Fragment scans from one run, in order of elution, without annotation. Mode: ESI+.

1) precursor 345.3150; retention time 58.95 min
56.9181[10],
71.0841[5],
81.0610[10],
99.0210[4],
110.9841[8],
121.1001[6],
123.0810[13],
162.9740[14],
168.9661[5],
175.0200[8],
197.1230[5],
203.2021[4],
203.8370[17],
204.2480[19],
222.0101[100],
243.1500[4],
249.0141[6],
257.2800[5],
285.0970[7],
327.1471[13]

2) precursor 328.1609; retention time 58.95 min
57.0190[4],
91.0640[100],
98.9470[22],
148.9970[47],
201.0160[5],
220.9630[4],
222.8580[7],
223.1940[19],
225.1270[4],
228.9891[6],
238.9880[10],
240.1691[4],
240.9601[25],
241.2650[6],
248.9420[5],
267.3351[4],
312.3400[4]

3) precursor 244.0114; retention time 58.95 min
54.9941[100],
73.0100[29],
84.9400[13],
95.0190[4],
102.9120[6],
112.0170[16],
130.0080[10],
131.9820[9],
141.0620[4],
157.9121[16],
159.8380[42],
161.9270[9],
169.0010[4],
180.1940[4],
188.0481[11],
197.8940[4],
213.9301[5],
215.9380[29],
226.1531[13]

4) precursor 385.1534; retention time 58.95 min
72.9611[28],
75.0010[8],
90.9830[28],
99.0790[8],
148.9720[27],
149.9710[9],
150.9301[20],
161.9920[11],
166.9530[27],
169.0790[10],
220.9860[22],
222.0301[20],
223.0910[52],
225.0320[72],
225.9960[29],
227.0361[100],
229.1021[15],
239.0690[21],
240.0811[10],
241.0770[68],
246.0860[12],
281.1040[10],
295.2770[11],
297.0630[25],
298.1730[13],
298.8950[10],
300.9720[29],
301.3560[9]

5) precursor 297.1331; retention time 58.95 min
54.9000[24],
57.0231[13],
68.9880[5],
71.0130[6],
73.0150[23],
75.0190[7],
81.0421[9],
83.0990[5],
85.0351[5],
92.0920[4],
93.1070[7],
225.0141[32],
225.9521[11],
226.9211[100],
228.0881[4],
228.9361[14],
279.2101[4],
280.8670[6],
283.0230[15]

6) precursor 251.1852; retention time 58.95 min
56.9130[46],
58.9550[100],
60.0620[28],
88.9751[8],
95.9691[9],
99.0900[22],
100.0410[8],
101.0241[23],
107.0010[7],
110.0040[7],
118.8971[7],
124.9240[8],
139.9410[9],
149.8190[22],
152.0320[12],
154.1020[9],
163.0491[9],
173.1190[13],
174.0981[9],
175.1030[9],
177.2100[7],
192.8720[8],
196.0240[47],
208.0590[9],
223.9930[14],
228.8310[22],
234.0580[27],
235.0520[53]

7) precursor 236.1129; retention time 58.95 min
55.9320[15],
57.0270[51],
58.0100[19],
58.9340[11],
76.9550[5],
95.0051[32],
100.9871[5],
102.1210[4],
104.0861[28],
105.0900[14],
106.9930[7],
120.0060[8],
133.0721[13],
134.9510[5],
141.0230[57],
148.0921[6],
159.0591[9],
164.1281[4],
179.0480[25],
180.0130[55],
207.9810[4],
218.9580[100]

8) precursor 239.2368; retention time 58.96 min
44.9620[43],
57.0500[21],
59.0050[10],
71.0301[5],
73.0431[43],
81.0280[12],
83.0311[7],
85.1190[6],
89.0430[33],
91.1150[68],
93.0200[6],
95.0311[15],
97.0881[6],
99.0660[5],
104.9470[21],
109.0440[9],
119.1480[15],
123.0701[11],
133.0520[12],
149.0070[9],
151.1480[5],
163.0771[10],
167.1401[5],
179.0500[9],
193.0100[8],
197.1820[6],
211.1981[7],
221.0701[100]

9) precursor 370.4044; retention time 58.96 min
57.0121[8],
73.0660[8],
148.9830[64],
150.0510[42],
166.9960[45],
167.9910[46],
226.1600[4],
282.1490[16],
298.2341[4],
299.1010[34],
300.0740[100],
328.1040[12]

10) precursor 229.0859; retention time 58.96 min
54.9850[17],
57.0730[11],
66.9860[5],
68.9761[32],
73.0110[6],
81.0240[5],
88.0230[8],
95.0150[12],
96.9560[4],
100.0540[100],
104.9170[4],
108.0731[60],
109.0800[8],
110.8910[4],
115.0460[16],
122.9960[5],
151.0620[8],
154.9771[4],
201.0810[5]

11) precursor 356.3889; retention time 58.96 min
56.9590[42],
68.9601[8],
71.0450[9],
73.0410[59],
73.9491[30],
75.0280[7],
85.0630[23],
86.9630[7],
88.9900[9],
91.0580[64],
91.9751[33],
99.0530[9],
111.0471[7],
161.0490[13],
177.1401[11],
203.1741[6],
209.9250[10],
227.1030[10],
249.2520[32],
253.0631[10],
269.9910[14],
284.0760[12],
284.9820[19],
285.9940[100],
296.0120[11],
302.9140[7],
311.2881[8],
319.9470[7]

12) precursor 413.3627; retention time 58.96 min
57.0410[41],
70.0290[17],
70.9960[71],
83.0070[39],
85.0160[47],
97.0891[10],
99.0300[19],
100.1391[12],
101.0361[32],
110.9661[77],
115.0851[18],
124.9571[11],
125.8320[18],
129.0531[100],
147.0420[11],
189.0200[42],
197.2451[12],
210.1560[19],
233.2841[11],
266.1880[15],
268.9130[24],
276.9711[12],
289.2540[12],
295.0010[10],
301.0740[72],
326.2020[16],
353.2881[13],
395.1400[37]

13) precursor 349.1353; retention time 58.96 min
56.9370[25],
58.8940[5],
65.0110[5],
83.0380[6],
95.0681[4],
119.0050[10],
147.0990[100],
148.9920[24],
228.9351[20],
236.9350[5],
270.9290[6],
307.1591[6],
313.0570[4]

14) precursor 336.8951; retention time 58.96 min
58.9370[24],
81.0400[27],
87.0260[100],
90.8981[16],
107.1160[18],
120.0820[14],
121.1480[27],
129.0380[39],
150.9230[36],
155.0250[24],
155.9740[25],
165.0491[25],
166.9410[14],
169.0420[16],
185.2260[13],
203.0470[14],
215.1430[20],
257.1270[17],
263.1180[16],
277.2750[21],
287.0170[35],
290.7610[35],
291.1740[13],
305.0480[19],
308.7580[39],
309.0630[18],
316.9720[19],
318.7770[19]

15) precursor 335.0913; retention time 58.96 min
56.8980[22],
68.9820[10],
71.0590[9],
81.0870[18],
85.0060[67],
90.9091[18],
95.0280[14],
98.9400[10],
106.9720[14],
109.0891[35],
121.0290[97],
123.0760[27],
147.0161[22],
149.0010[100],
182.9090[11],
187.0440[10],
193.0760[9],
227.0360[13],
231.0990[12],
235.1300[16],
240.8360[69],
265.2251[10],
271.2450[20],
274.2820[9],
275.1700[42],
279.2060[11],
286.2510[12],
317.2030[15]

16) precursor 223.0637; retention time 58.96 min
58.9141[15],
72.9460[25],
74.0790[27],
74.9570[15],
78.9100[9],
81.0930[7],
83.0210[11],
86.0400[8],
91.0330[31],
92.1111[37],
93.0391[31],
93.8971[16],
99.9500[23],
105.0240[12],
133.0190[8],
146.0191[7],
149.0000[63],
149.9070[100],
155.9150[10],
156.9531[9],
163.9031[14],
167.9420[17],
178.1250[24],
192.0490[13],
196.1411[11],
201.0480[11],
206.0671[28],
209.9231[8]

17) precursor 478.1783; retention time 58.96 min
73.0091[18],
91.0701[16],
149.0100[45],
149.9620[9],
151.0060[21],
167.0040[32],
168.0100[15],
168.9470[11],
221.0560[51],
223.0390[38],
225.0121[57],
225.9160[23],
226.9970[62],
239.0160[63],
239.9080[19],
240.2830[15],
241.0860[57],
295.0370[33],
296.0530[19],
297.1390[66],
298.9810[27],
299.9250[15],
300.9710[73],
355.1341[8],
357.0080[12],
369.1340[12],
370.2671[19],
371.1870[100]

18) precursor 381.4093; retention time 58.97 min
56.9601[100],
58.9470[34],
69.0081[71],
71.0770[24],
81.0240[38],
83.0900[68],
84.9320[54],
97.0480[23],
106.9470[26],
108.9560[40],
165.0781[34],
177.1680[23],
188.1030[21],
194.9411[50],
202.0130[20],
209.8710[25],
234.2730[19],
250.0481[67],
252.9590[20],
253.2630[30],
257.0911[57],
278.1410[18],
305.0680[29],
326.9460[19],
334.9140[20],
345.1770[18],
353.7540[32],
363.1730[26]

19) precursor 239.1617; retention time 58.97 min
44.9830[29],
55.0510[14],
56.9481[9],
58.9950[8],
73.0540[38],
89.0110[28],
91.0511[30],
92.0350[22],
98.9731[13],
102.9421[13],
105.1271[13],
108.0201[8],
109.0320[16],
117.0530[11],
119.0980[10],
129.9540[8],
132.9920[12],
149.9550[9],
153.8490[10],
155.8460[15],
158.0731[25],
183.9231[11],
195.0831[22],
197.1760[10],
198.0891[8],
208.2660[9],
222.0581[100],
223.2520[20]

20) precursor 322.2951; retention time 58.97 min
56.9930[54],
58.8880[46],
70.9950[50],
72.9021[25],
81.0450[66],
85.0270[32],
95.0400[33],
98.9840[43],
106.9620[28],
110.9210[26],
112.9951[51],
123.0530[54],
128.0160[36],
137.1430[66],
148.9570[46],
158.9120[29],
164.8880[51],
187.1131[27],
193.0881[23],
199.1070[41],
212.9250[34],
229.1031[41],
231.2491[24],
238.8230[24],
251.2390[29],
259.9900[40],
287.2150[40],
304.9490[100]

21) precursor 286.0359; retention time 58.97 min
54.9070[28],
56.9861[16],
62.9501[21],
64.9420[23],
67.0770[10],
69.0120[59],
73.0040[13],
81.0661[11],
82.9521[11],
99.0220[100],
111.0760[65],
112.9200[11],
117.0781[10],
119.1060[10],
135.0670[11],
159.0430[14],
161.0181[22],
161.9270[25],
162.9551[11],
172.9720[17],
204.9070[10],
213.0650[21],
224.7751[11],
225.1010[11],
227.1280[11],
229.1630[18],
246.0351[10],
269.2020[34]

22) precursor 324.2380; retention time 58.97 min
56.9851[89],
58.9720[95],
71.0070[22],
72.9210[17],
83.0220[34],
87.0780[35],
87.8670[19],
98.9991[24],
100.9800[76],
115.1141[100],
124.0510[28],
127.8600[16],
137.1660[37],
143.0480[29],
147.9910[22],
151.0350[20],
173.1371[43],
206.1250[18],
211.2381[28],
211.9400[18],
214.1200[19],
217.0130[23],
219.2750[17],
228.1011[28],
236.0550[16],
242.0730[17],
246.9370[17],
288.2020[17]

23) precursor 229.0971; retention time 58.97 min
56.9190[80],
69.0181[34],
80.9770[49],
84.9750[43],
95.0440[41],
96.9390[41],
101.0171[51],
105.0401[32],
111.0961[31],
113.9290[25],
119.0260[68],
120.9350[48],
123.1380[25],
128.8820[50],
130.8781[34],
133.1620[36],
135.0640[32],
138.8341[26],
142.9211[38],
145.0610[35],
147.0061[42],
149.0900[100],
160.9520[55],
171.0630[44],
171.9771[37],
175.0100[37],
188.8681[32],
213.1180[69]

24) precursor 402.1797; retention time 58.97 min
72.9761[14],
90.9930[7],
99.0340[100],
100.0150[37],
149.0130[18],
149.9700[13],
156.9610[5],
166.8851[18],
168.0491[8],
171.1090[18],
185.0790[5],
220.9240[22],
222.0201[29],
225.0421[59],
225.9960[79],
226.9980[10],
227.8660[4],
238.9890[35],
240.0640[39],
295.0940[16],
296.1520[59],
300.0280[33],
314.0600[16]

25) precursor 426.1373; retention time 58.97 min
57.0450[8],
70.9060[4],
101.0660[34],
167.0770[8],
205.1340[5],
210.1410[6],
227.1460[7],
228.9140[100],
230.8701[6],
268.2141[4],
269.8311[4],
271.0081[72],
282.1530[6],
293.0370[8],
311.7750[6],
337.3860[5],
349.1080[16],
372.1100[10],
377.1871[6],
407.9960[6]

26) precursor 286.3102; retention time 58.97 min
56.9540[78],
70.9951[21],
83.0400[45],
84.9671[28],
98.9671[19],
100.1001[24],
125.1200[24],
135.0211[13],
138.8860[12],
144.9351[50],
153.0911[28],
159.8120[19],
160.9220[49],
162.9480[100],
170.0520[13],
213.1891[17],
214.0011[21],
214.9390[13],
216.2470[15],
216.9970[76],
218.8800[80],
219.1980[30],
226.0060[17],
230.1230[12],
245.0581[26],
251.1560[17],
262.9550[32],
270.0440[14]

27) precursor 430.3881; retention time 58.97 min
57.0510[11],
70.9450[11],
73.0701[14],
74.0180[16],
85.0021[9],
91.0380[30],
92.0280[8],
99.0260[40],
121.0690[10],
129.1491[7],
140.0531[10],
141.0170[7],
149.1000[12],
149.9800[10],
168.0630[9],
186.0481[8],
203.2180[10],
204.1041[17],
205.1740[12],
206.1171[10],
216.2411[7],
216.7910[5],
226.0250[6],
309.7501[5],
323.2420[8],
341.8920[22],
358.9701[17],
359.9080[100]

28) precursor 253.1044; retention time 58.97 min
54.9270[19],
56.9600[62],
58.9061[13],
68.9660[25],
71.0181[9],
81.0590[22],
83.0030[24],
84.9300[18],
89.0500[14],
95.0591[31],
97.0190[20],
99.0750[100],
107.0420[12],
113.1270[11],
118.9730[10],
121.0780[10],
123.1330[17],
125.0590[13],
137.0401[18],
141.0410[61],
152.8511[9],
179.1100[47],
194.9590[13],
197.0940[57],
206.9800[9],
225.0740[23],
228.8720[29],
235.0890[15]

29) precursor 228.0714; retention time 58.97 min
54.9160[100],
55.9091[30],
57.0000[12],
59.9470[17],
71.0140[6],
72.9960[21],
83.0551[35],
84.0011[32],
88.0681[23],
95.0180[9],
128.0271[5],
200.0420[17],
209.9921[10],
218.0070[4]

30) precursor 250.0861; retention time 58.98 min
57.0641[100],
57.9381[58],
58.9140[63],
78.8880[41],
80.9210[63],
86.0461[30],
87.0631[56],
88.0610[26],
97.0470[41],
105.0900[28],
118.0270[33],
119.0530[42],
131.1370[30],
133.1260[33],
145.0911[27],
149.1630[32],
149.9780[27],
160.0630[32],
162.1180[97],
176.0130[38],
193.0690[37],
194.2281[66],
204.2490[59],
206.0110[55],
208.1141[32],
223.9260[33],
226.8490[42],
231.9850[69]

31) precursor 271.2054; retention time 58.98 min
54.9650[26],
56.9450[28],
68.9760[8],
81.0170[11],
83.0041[7],
85.0300[12],
95.0461[13],
99.0360[13],
100.0450[6],
103.0501[5],
104.9281[6],
109.0140[14],
123.0861[6],
130.1180[38],
130.9721[8],
137.0801[9],
142.0750[100],
145.0431[8],
147.1150[9],
149.1001[5],
168.9791[5],
174.9560[6],
179.2031[5],
201.1140[13],
211.1400[8],
215.1270[8],
229.2250[9],
253.1291[9]

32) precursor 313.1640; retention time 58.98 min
54.9421[72],
79.0060[4],
81.0871[42],
90.9881[55],
91.9930[33],
99.0201[14],
148.9931[23],
149.9580[19],
152.9090[5],
225.0901[100]

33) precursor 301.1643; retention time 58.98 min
71.0380[25],
97.0221[12],
99.0020[51],
109.0581[17],
113.0040[50],
122.8690[11],
125.9890[24],
133.0880[22],
143.0030[18],
159.1150[21],
165.0290[11],
181.0370[12],
184.8110[13],
185.1330[12],
200.1370[11],
204.9730[11],
211.0500[24],
215.1110[64],
216.0750[45],
218.9640[17],
224.0511[12],
229.0091[19],
237.2311[11],
241.7630[79],
242.1570[100],
255.0830[48],
259.9971[26],
283.0570[67]

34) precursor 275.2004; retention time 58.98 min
57.0150[61],
84.9850[64],
89.0851[47],
104.9480[23],
107.0541[49],
109.0970[50],
109.8760[25],
123.1451[100],
137.1170[25],
149.1180[58],
158.9071[40],
168.8590[23],
173.1200[28],
176.9170[21],
191.0561[34],
199.0681[41],
201.1810[43],
202.8371[38],
204.0050[32],
206.8830[39],
215.0821[67],
217.2550[24],
233.1070[32],
247.0580[36],
252.2800[20],
255.1140[23],
257.0491[98],
258.1700[19]

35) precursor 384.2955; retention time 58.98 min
57.0011[29],
58.9811[100],
85.0701[12],
87.9090[5],
109.1400[7],
111.0771[6],
116.9380[9],
123.9180[5],
126.9151[7],
164.0931[4],
199.0090[5],
207.2201[8],
212.2020[6],
238.0600[7],
238.9200[9],
243.0891[8],
259.7610[8],
261.0871[8],
310.0520[5],
319.8650[10],
325.1011[5],
327.9680[6],
331.2500[7],
337.9380[9],
349.2231[8],
355.9650[5],
366.1010[6],
367.2961[15]

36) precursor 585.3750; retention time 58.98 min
72.0361[33],
91.0470[29],
102.1410[62],
166.0230[30],
187.1440[27],
210.1780[27],
273.2720[32],
284.2310[56],
285.0110[26],
295.1280[24],
323.2700[22],
335.1650[22],
366.6500[29],
369.2710[23],
382.8990[32],
384.9290[25],
385.4071[100],
437.2220[24],
438.2350[30],
440.4030[30],
459.3560[22],
464.4680[27],
467.2460[39],
485.4610[25],
495.4961[48],
497.6941[30],
527.1520[28],
567.7510[28]

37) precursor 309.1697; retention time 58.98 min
56.9271[11],
58.9751[100],
117.1220[5],
291.1960[5]

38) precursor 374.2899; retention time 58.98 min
70.9600[22],
72.9590[77],
73.9640[20],
75.0450[26],
90.9970[99],
93.1140[17],
129.0870[22],
148.9740[19],
150.8460[39],
162.1201[34],
188.1300[16],
211.0500[18],
213.1400[83],
218.1760[19],
238.9160[20],
243.2860[15],
270.1620[20],
281.2480[19],
284.2550[16],
286.0381[82],
287.0390[51],
288.0370[100],
301.7670[27],
302.1381[24],
304.9171[18],
308.1721[14],
356.0410[29],
358.0680[19]

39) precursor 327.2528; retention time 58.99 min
66.9900[6],
84.9980[6],
95.0160[10],
98.9960[100],
151.9941[6],
153.0011[11],
171.0091[4],
174.8940[15],
215.2300[5],
228.0600[5],
229.1130[6],
233.0470[21],
250.9450[14],
308.9270[5]

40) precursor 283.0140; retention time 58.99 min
54.9151[13],
88.0530[52],
89.0070[19],
142.0780[100],
142.9910[90]

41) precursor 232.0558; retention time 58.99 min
54.8990[26],
56.9861[19],
59.0070[19],
67.0841[15],
69.0600[19],
81.0011[18],
82.9930[18],
97.0250[27],
99.0641[100],
101.0111[23],
108.9590[20],
110.9970[26],
126.9130[14],
129.0141[12],
137.0551[22],
149.9320[20],
155.1210[19],
157.1990[16],
172.1760[13],
176.9511[11],
178.8840[16],
186.8291[14],
193.7710[15],
203.0251[12],
203.8891[60],
204.2260[19],
205.9451[25],
217.1150[13]

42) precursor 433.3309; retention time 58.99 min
56.8910[57],
71.0090[100],
85.9730[53],
88.0030[27],
91.0570[33],
98.9851[45],
107.8760[27],
135.8810[28],
141.8961[34],
148.9361[43],
149.8241[34],
182.9770[31],
184.0390[34],
196.9020[33],
209.7990[63],
228.8950[50],
229.9640[39],
237.8971[33],
276.1850[43],
313.1380[27],
325.9900[43],
332.1821[24],
363.0110[26],
364.3181[66],
374.2000[37],
388.1960[24],
392.9800[43],
416.3550[67]

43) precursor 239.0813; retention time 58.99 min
55.0060[6],
57.0591[21],
58.9881[11],
66.9090[8],
71.0460[10],
73.0251[50],
81.1040[8],
85.0311[5],
89.0370[40],
90.9871[58],
95.0780[19],
105.0440[45],
106.9360[6],
109.0860[14],
119.1431[9],
123.0471[19],
124.9610[7],
133.0830[12],
136.9980[8],
147.1390[5],
149.0830[7],
162.9041[7],
165.1330[6],
166.9821[7],
183.0770[6],
193.0780[8],
211.0010[6],
221.0361[100]

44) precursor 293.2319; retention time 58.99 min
56.9440[6],
71.0471[7],
101.0581[100],
102.0540[4],
123.0470[6],
148.9070[17],
181.0550[4],
192.9660[4],
222.1041[4],
229.2080[4],
237.2980[5],
247.2091[7]

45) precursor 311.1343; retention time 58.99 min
57.0130[5],
72.9470[15],
91.0250[19],
221.1060[70],
225.0390[33],
226.8260[4],
238.9930[100]

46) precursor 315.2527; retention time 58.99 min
54.9090[56],
57.0280[37],
69.0060[33],
71.0191[28],
78.9240[9],
81.0500[48],
82.0130[18],
82.9420[10],
91.0510[79],
91.9790[43],
92.9280[27],
95.0410[17],
97.0550[15],
111.0920[15],
121.0540[46],
129.0581[8],
139.0910[88],
149.0240[79],
149.9320[24],
151.0411[26],
157.1271[9],
159.0220[14],
185.1421[33],
203.0850[100],
223.0520[13],
225.0520[20],
226.0520[72],
227.0040[28]

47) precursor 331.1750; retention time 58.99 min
56.9340[5],
72.9501[7],
83.0171[7],
91.0860[11],
99.0041[100],
117.1291[6],
121.0550[4],
149.9971[5],
160.9900[6],
176.9141[4],
270.9090[4],
271.2240[7],
312.9370[5],
331.1711[25]

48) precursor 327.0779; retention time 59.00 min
72.9820[7],
90.9880[7],
99.0220[12],
175.0591[7],
221.0390[82],
224.9300[28],
225.2631[9],
226.9951[6],
234.1460[5],
239.1380[100]

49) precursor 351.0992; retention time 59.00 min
56.9760[9],
58.9600[9],
100.9920[67],
111.0671[5],
112.8800[6],
199.9060[6],
204.0090[8],
211.0650[6],
217.9021[6],
224.8200[5],
226.1670[4],
227.2600[9],
227.9850[100],
245.8550[5],
246.9571[5],
259.1501[8],
287.1381[6],
304.6710[6],
315.1060[13],
333.1560[12]

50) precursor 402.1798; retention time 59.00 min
56.9190[31],
71.0280[43],
80.9800[18],
90.8691[20],
92.9831[22],
99.0010[20],
99.9371[21],
149.0211[81],
150.0040[20],
167.0040[17],
221.2621[17],
222.0320[17],
223.0820[27],
225.9410[50],
226.9750[78],
229.0530[19],
240.1601[20],
241.1481[38],
241.9330[48],
293.8040[17],
296.8960[18],
297.2390[25],
298.2210[100],
300.1260[32],
300.9320[18],
302.1840[33],
315.2020[21],
315.6821[20]

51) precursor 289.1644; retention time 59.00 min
54.9230[8],
56.9250[21],
64.9420[4],
69.0650[8],
85.1220[8],
86.0990[6],
88.9120[4],
95.0330[8],
97.0941[7],
99.0690[100],
108.9720[5],
119.1450[5],
122.9620[6],
163.0670[12],
163.8071[12],
173.2000[4],
173.8580[4],
174.8851[5],
194.0140[4],
212.8820[5],
217.1360[8],
219.8691[5],
234.9110[5],
238.1560[4],
243.0501[6],
270.9900[10],
272.9380[7]

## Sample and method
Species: Homo sapiens
Instrument: Orbitrap Eclipse
Study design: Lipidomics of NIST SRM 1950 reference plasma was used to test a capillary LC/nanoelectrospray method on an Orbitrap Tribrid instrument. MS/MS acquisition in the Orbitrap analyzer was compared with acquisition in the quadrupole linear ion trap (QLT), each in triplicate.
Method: MS/MS in quadrupole linear ion trap
Material: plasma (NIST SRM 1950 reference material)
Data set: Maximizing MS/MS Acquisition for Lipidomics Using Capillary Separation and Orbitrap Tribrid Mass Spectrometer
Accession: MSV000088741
